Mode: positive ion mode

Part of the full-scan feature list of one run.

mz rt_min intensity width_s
555.550 15.57 1.0e1 5
217.101 15.57 9.1e0 8
632.620 15.58 2.5e1 6
650.657 15.58 2.2e1 4
606.604 15.58 2.4e1 4
117.965 15.58 1.7e1 10
302.911 15.58 1.6e1 5
524.521 15.59 3.8e1 8
536.521 15.59 3.2e1 14
146.984 15.59 2.8e1 2
622.631 15.59 2.7e1 10
588.559 15.59 2.6e1 4
602.579 15.59 2.1e1 4
537.523 15.59 1.8e1 6
642.604 15.59 1.1e1 8
520.488 15.60 2.1e1 5
715.194 15.60 2.0e1 6
163.995 15.60 1.8e1 6
178.996 15.60 1.3e1 4
165.997 15.61 3.0e1 5
652.669 15.61 1.4e1 4
109.522 15.61 1.3e1 11
591.576 15.62 2.2e1 6
607.610 15.62 2.0e1 4
313.906 15.62 1.8e1 4
611.644 15.62 1.5e1 6
690.690 15.62 1.4e1 4
112.968 15.62 1.1e1 9
102.509 15.62 1.0e1 6
604.581 15.63 3.3e1 5
115.965 15.63 3.0e1 3
103.961 15.63 1.9e1 5
498.500 15.63 1.6e1 6
556.578 15.63 1.4e1 4
181.986 15.63 8.1e0 3
105.958 15.63 8.0e0 9
672.623 15.64 1.4e1 3
112.094 15.64 9.1e0 4
102.095 15.64 8.1e0 4
590.572 15.64 3.3e1 9
540.549 15.64 3.0e1 4
602.566 15.64 2.2e1 7
609.610 15.64 1.8e1 5
114.014 15.64 1.8e1 8
532.487 15.64 1.3e1 4
228.203 15.64 8.1e0 3
676.665 15.65 1.6e1 5
128.955 15.65 7.1e0 4
554.567 15.66 3.3e1 7
586.538 15.66 1.6e1 4
575.416 15.66 9.1e0 4
630.602 15.67 2.1e1 9
696.644 15.67 1.8e1 5
100.961 15.67 1.8e1 7
124.964 15.67 7.1e0 4
241.885 15.69 3.8e1 17
407.336 15.69 2.9e1 3
646.610 15.69 2.1e1 4
385.362 15.69 1.7e1 4
273.162 15.69 1.6e1 3
429.412 15.69 7.1e0 3
648.640 15.70 2.5e1 5
103.957 15.71 1.9e1 4
147.942 15.71 1.4e1 8
521.487 15.71 1.2e1 3
716.204 15.71 1.1e1 5
594.599 15.72 3.4e1 5
115.966 15.72 3.0e1 9
605.598 15.72 1.5e1 5
652.655 15.72 1.4e1 3
542.560 15.72 1.3e1 6
584.632 15.72 1.2e1 3
633.627 15.73 1.6e1 3
842.533 15.73 1.5e1 3
273.261 15.73 1.4e1 5
576.535 15.74 3.0e1 3
648.668 15.74 2.7e1 5
715.207 15.74 2.3e1 2
506.474 15.74 2.0e1 8
284.916 15.75 3.4e1 5
634.618 15.75 2.5e1 9
672.644 15.75 1.8e1 5
549.516 15.75 1.7e1 3
574.545 15.75 3.0e1 4
508.488 15.75 2.3e1 8
616.575 15.75 2.2e1 4
662.668 15.75 2.1e1 3
524.512 15.76 3.8e1 5
528.538 15.76 1.5e1 8
651.661 15.76 1.4e1 7
117.964 15.76 1.2e1 6
159.969 15.76 1.0e1 4
647.648 15.77 1.7e1 3
397.216 15.78 3.7e1 3
339.340 15.78 3.0e1 5
715.178 15.78 2.2e1 3
112.123 15.78 7.8e0 4
622.621 15.79 3.4e1 8
632.615 15.79 3.0e1 5
539.532 15.79 1.7e1 7
628.571 15.79 1.7e1 5
562.537 15.80 3.3e1 6
596.618 15.80 2.8e1 4
565.545 15.80 2.7e1 6
165.993 15.80 1.9e1 9
472.489 15.80 1.0e1 3
606.603 15.80 4.0e1 4
146.985 15.80 3.1e1 11
608.604 15.80 3.1e1 5
241.889 15.80 2.9e1 9
114.019 15.80 1.4e1 5
113.522 15.80 1.1e1 3
136.023 15.80 1.0e1 3
568.596 15.81 3.3e1 3
354.207 15.81 1.5e1 3
158.969 15.82 1.8e1 4
656.617 15.82 1.6e1 7
244.890 15.82 8.1e0 5
590.570 15.83 3.3e1 11
574.528 15.83 2.2e1 4
286.909 15.83 1.8e1 4
623.628 15.83 1.3e1 3
602.565 15.84 2.7e1 14
662.656 15.84 2.6e1 5
560.522 15.84 2.1e1 7
698.660 15.84 1.7e1 6
532.477 15.84 1.6e1 3
478.426 15.84 9.1e0 4
524.519 15.85 3.3e1 9
115.970 15.85 2.0e1 4
113.967 15.86 3.6e1 17
101.508 15.86 2.2e1 20
676.669 15.86 1.9e1 6
339.354 15.86 1.8e1 5
635.639 15.86 1.7e1 9
109.519 15.86 1.4e1 8
217.110 15.86 1.2e1 4
548.532 15.86 3.1e1 4
634.624 15.87 3.5e1 9
588.549 15.87 3.1e1 10
522.511 15.87 2.4e1 5
630.592 15.87 2.4e1 4
658.640 15.87 2.1e1 7
494.471 15.87 1.5e1 7
452.410 15.87 8.1e0 5
170.991 15.87 7.0e0 6
113.517 15.87 4.1e0 4
540.555 15.88 3.4e1 6
146.982 15.88 3.1e1 4
140.964 15.88 3.1e1 2
145.959 15.88 2.7e1 7
646.633 15.88 2.6e1 9
453.780 15.88 2.2e1 5
532.493 15.88 1.6e1 11
188.982 15.88 1.2e1 4
251.175 15.88 6.1e0 5
604.586 15.89 3.9e1 16
593.580 15.89 2.1e1 4
616.570 15.89 2.0e1 5
413.264 15.89 2.0e1 5
928.229 15.89 1.3e1 5
494.797 15.89 1.0e1 2
224.991 15.90 1.7e1 7
186.984 15.91 3.8e1 5
105.954 15.91 9.1e0 4
100.961 15.91 9.1e0 8
620.612 15.92 3.7e1 7
576.551 15.92 3.4e1 13
522.500 15.92 3.1e1 5
660.647 15.92 2.6e1 4
284.910 15.92 2.5e1 4
407.338 15.93 1.1e1 4
397.293 15.93 1.0e1 4
539.529 15.94 2.0e1 4
498.510 15.94 1.6e1 6
597.633 15.94 1.3e1 6
146.984 15.95 3.6e1 4
102.129 15.95 3.3e1 14
145.960 15.95 3.3e1 12
636.634 15.95 2.6e1 3
140.965 15.95 2.3e1 3
526.531 15.96 2.6e1 4
638.653 15.96 2.3e1 5
628.590 15.96 1.9e1 6
572.522 15.96 1.6e1 4
618.601 15.97 4.1e1 4
113.018 15.97 3.6e1 15
536.520 15.97 3.1e1 5
688.658 15.97 2.1e1 5
443.342 15.97 1.8e1 3
301.146 15.97 1.4e1 5
646.631 15.97 2.9e1 5
596.603 15.97 2.8e1 7
650.655 15.97 2.4e1 3
506.472 15.98 1.8e1 8
112.965 15.98 8.1e0 3
554.565 15.99 3.6e1 7
273.172 15.99 2.5e1 3
579.567 15.99 2.2e1 8
443.329 15.99 1.7e1 3
